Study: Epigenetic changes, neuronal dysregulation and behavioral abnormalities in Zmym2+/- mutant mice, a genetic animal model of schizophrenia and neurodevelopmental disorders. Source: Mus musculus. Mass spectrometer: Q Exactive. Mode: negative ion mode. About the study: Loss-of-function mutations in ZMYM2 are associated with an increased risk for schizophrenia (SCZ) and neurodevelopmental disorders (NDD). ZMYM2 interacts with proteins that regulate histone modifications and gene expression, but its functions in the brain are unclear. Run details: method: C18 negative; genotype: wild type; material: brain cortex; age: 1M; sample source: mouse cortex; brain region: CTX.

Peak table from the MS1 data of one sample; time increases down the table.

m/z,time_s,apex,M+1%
116.924,983,3.7e5,-
291.200,983,3.2e5,-
131.036,983,8.1e5,-
118.932,983,3.8e5,-
107.036,984,1.4e6,-
90.009,984,6.7e5,-
131.036,984,5.4e5,-
133.999,985,3.0e6,-
313.174,985,2.1e6,9
314.167,985,1.1e6,-
183.012,985,1.0e6,-
150.013,985,8.2e5,-
149.974,985,5.4e5,-
109.000,985,5.1e5,-
149.980,985,4.3e5,-
396.145,985,3.4e5,-
138.970,985,2.6e6,-
107.036,986,1.7e6,-
131.036,986,1.5e6,-
83.025,986,5.6e5,-
133.052,986,4.2e5,-
130.041,986,3.9e5,-
133.999,986,2.7e6,-
411.093,986,2.6e6,26
383.189,986,2.4e6,29
90.986,986,2.4e6,-
224.971,986,2.3e6,-
150.970,986,2.3e6,-
132.900,986,2.3e6,-
192.944,986,2.1e6,5
216.853,986,1.8e6,-
194.960,986,1.7e6,-
266.151,986,1.7e6,12
425.109,986,1.6e6,38
210.991,986,1.5e6,-
94.981,986,1.3e6,-
208.976,986,1.3e6,-
80.965,986,1.2e6,-
222.955,986,9.0e5,-
311.187,986,8.8e5,-
397.226,986,7.3e5,21
267.143,986,6.2e5,-
455.185,986,6.1e5,-
218.960,986,6.1e5,-
250.939,986,5.6e5,-
411.241,986,5.4e5,-
236.970,986,5.0e5,-
106.981,986,4.6e5,-
469.201,986,4.4e5,30
217.853,986,4.3e5,-
567.534,986,4.2e5,-
206.960,986,4.0e5,-
441.251,986,3.1e5,-
107.036,988,2.2e6,-
145.052,988,8.6e5,-
90.009,988,7.0e5,-
149.976,988,4.1e5,-
83.025,988,7.5e5,-
107.036,990,1.2e6,-
145.052,990,3.6e5,-
122.976,991,2.9e6,-
146.011,991,2.6e6,-
321.210,991,1.8e6,-
353.200,991,1.6e6,-
381.231,991,5.7e5,-
146.960,991,5.4e5,-
83.025,991,4.7e5,-
324.193,991,4.5e5,-
311.183,991,4.1e5,-
150.013,991,4.2e5,-
307.194,992,8.3e5,-
149.975,992,5.2e5,-
421.226,992,4.5e5,23
149.988,992,1.1e6,-
341.205,992,4.7e5,-
122.976,993,2.3e6,-
309.280,993,1.3e6,20
328.183,993,7.1e5,-
131.036,994,7.2e5,-
149.977,994,4.3e5,-
146.011,995,1.9e6,-
150.013,995,4.4e5,-
323.189,995,2.9e6,-
138.970,995,2.1e6,-
150.991,995,1.7e6,-
149.988,995,1.1e6,-
367.215,995,1.0e6,-
337.205,995,1.0e6,-
407.200,995,3.4e5,30
149.974,996,3.2e5,-
107.036,996,6.1e5,-
138.970,997,2.1e6,-
122.976,997,1.8e6,-
131.036,997,1.1e6,-
145.052,997,6.7e5,-
130.041,997,3.8e5,-
117.929,997,2.6e6,-
150.991,997,1.8e6,-
146.011,997,1.7e6,-
83.025,997,8.1e5,-
133.052,997,4.2e5,-
156.012,997,3.9e5,-
90.010,997,3.2e5,-
325.204,998,6.5e5,-
410.161,998,3.6e5,-
131.036,999,1.9e6,-
130.041,999,5.3e5,-
172.062,999,5.1e5,-
157.052,999,4.5e5,-
117.929,1000,1.7e6,-
145.052,1000,1.2e6,-
83.025,1000,8.0e5,-
133.052,1000,7.1e5,-
90.009,1000,6.3e5,-
172.062,1000,5.2e5,-
157.052,1000,4.8e5,-
130.041,1000,4.5e5,-
150.013,1000,3.8e5,-
120.057,1000,3.7e5,-
268.975,1000,3.6e5,-
121.052,1000,3.6e5,-
118.041,1000,3.3e5,-
132.057,1000,3.2e5,-
133.999,1001,2.6e6,-
138.970,1001,2.1e6,-
146.011,1001,2.0e6,-
150.991,1001,1.7e6,-
149.988,1001,1.3e6,-
149.989,1001,1.3e6,-
149.974,1001,3.3e5,-
459.293,1002,6.4e5,-
122.976,1002,1.4e6,-
131.036,1002,4.6e5,-
135.894,1002,2.3e6,-
213.078,1003,5.0e5,-
117.929,1004,1.5e6,-
131.036,1004,4.8e5,-
146.011,1005,1.7e6,-
107.036,1006,1.5e6,-
131.036,1006,8.1e5,-
145.052,1006,5.1e5,-
367.357,1007,4.5e5,-
107.036,1008,1.0e6,-
138.970,1009,1.3e6,-
135.894,1009,2.5e6,-
131.036,1009,2.0e6,-
122.976,1009,1.3e6,-
149.989,1009,1.1e6,-
120.057,1009,3.4e5,-
130.041,1010,8.6e5,-
83.025,1010,5.4e5,-
171.067,1010,3.3e5,-
145.052,1010,3.3e5,-
133.052,1010,3.1e5,-
157.052,1010,6.3e5,-
172.063,1010,5.0e5,-
155.036,1010,3.7e5,-
213.089,1010,3.2e5,-
122.976,1010,9.6e5,-
117.929,1011,2.0e6,-
110.007,1011,1.2e6,-
149.988,1011,1.0e6,-
137.892,1012,8.0e5,-
117.929,1013,2.3e6,-
146.011,1013,1.4e6,-
149.988,1013,8.3e5,-
135.894,1013,2.6e6,-
122.976,1013,1.5e6,-
132.900,1013,1.2e6,-
149.989,1013,9.8e5,-
471.266,1013,3.3e5,28
145.052,1013,2.1e6,-
116.025,1013,1.2e6,-
130.041,1013,1.2e6,-
133.052,1013,1.1e6,-
157.052,1013,9.3e5,-
92.025,1013,9.3e5,-
172.062,1013,8.9e5,-
117.020,1013,7.3e5,-
118.041,1013,6.7e5,-
120.057,1013,6.7e5,-
91.030,1013,6.2e5,-
132.057,1013,5.5e5,-
121.052,1013,4.6e5,-
186.078,1013,4.5e5,-
171.067,1013,4.3e5,-
89.014,1013,4.2e5,-
213.089,1013,4.1e5,-
159.067,1013,3.9e5,-
93.009,1013,3.8e5,-
120.020,1013,3.7e5,-
117.929,1014,1.9e6,-
146.011,1014,1.1e6,-
107.036,1014,1.2e6,-
131.036,1014,6.8e5,-
145.052,1014,5.7e5,-
133.052,1015,6.1e5,-
149.976,1015,3.6e5,-
133.999,1015,1.9e6,-
135.894,1015,1.9e6,-
